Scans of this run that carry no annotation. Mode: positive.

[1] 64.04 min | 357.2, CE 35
209.2:2 245.2:4 265.1:3 283.2:4 315.3:3 321.2:9 339.3:100

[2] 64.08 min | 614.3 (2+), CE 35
288.1:53 307.0:33 313.3:31 382.3:89 412.4:30 434.0:30 515.7:37 552.6:38 555.5:41 560.5:53 563.2:42 574.6:44 577.7:31 582.7:28 595.9:82 597.6:52 604.9:37 722.8:100

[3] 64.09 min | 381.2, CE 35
181.0:2 192.9:2 209.0:3 249.2:3 267.1:2 279.3:3 291.2:4 293.5:8 308.5:4 321.0:7 323.1:5 335.3:2 345.3:2 363.2:100 364.1:3

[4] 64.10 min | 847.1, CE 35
286.1:45 295.2:26 325.0:19 471.7:27 510.2:19 555.3:27 576.2:37 656.4:41 724.9:75 765.6:54 779.1:69 786.7:76 801.8:100 828.2:36

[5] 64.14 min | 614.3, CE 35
312.3:28 392.3:24 405.1:25 412.2:20 415.1:39 428.5:22 429.2:20 433.3:21 439.6:25 457.8:23 483.1:29 522.1:23 547.7:50 554.9:49 577.8:86 578.8:45 596.2:100 597.4:73

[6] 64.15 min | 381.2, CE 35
181.1:3 193.1:2 209.0:3 223.1:4 233.3:3 251.1:3 281.2:4 290.7:5 293.1:10 307.3:4 321.0:11 323.2:11 337.4:6 340.1:6 345.2:3 362.6:6 363.3:100 364.4:10

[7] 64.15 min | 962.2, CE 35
443.2:35 753.2:100 757.6:29 800.6:27 961.9:40

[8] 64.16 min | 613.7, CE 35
292.8:23 311.1:30 367.2:28 434.3:23 483.2:27 493.4:24 524.9:26 525.5:32 546.2:29 567.7:26 568.4:22 569.4:23 577.3:51 590.4:33 595.5:100 596.6:26 604.2:30 613.7:35

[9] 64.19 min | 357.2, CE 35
197.0:3 209.0:4 213.1:2 245.2:3 269.1:3 283.0:4 297.1:3 311.2:2 315.8:3 321.2:9 339.3:100

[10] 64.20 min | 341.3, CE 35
121.1:3 135.1:3 149.1:2 158.9:2 183.0:2 209.0:4 211.1:2 247.2:6 283.2:4 305.2:5 323.2:100 341.2:3

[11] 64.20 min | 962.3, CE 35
539.2:48 915.9:98 939.9:100

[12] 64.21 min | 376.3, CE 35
111.0:12 122.9:10 139.0:8 227.0:10 249.2:9 275.4:8 278.4:8 286.1:7 299.2:9 312.7:8 327.0:13 335.0:12 341.0:51 347.0:8 355.1:9 358.4:81 359.3:100 373.4:8

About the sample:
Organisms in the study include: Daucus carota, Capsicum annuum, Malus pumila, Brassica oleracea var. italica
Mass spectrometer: LTQ-FT (Thermo Fisher Scientific)
Run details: isolate: KDRI2022_SE62_KP007; tissue: flesh of fruit; organism: Vitis sp.
Project: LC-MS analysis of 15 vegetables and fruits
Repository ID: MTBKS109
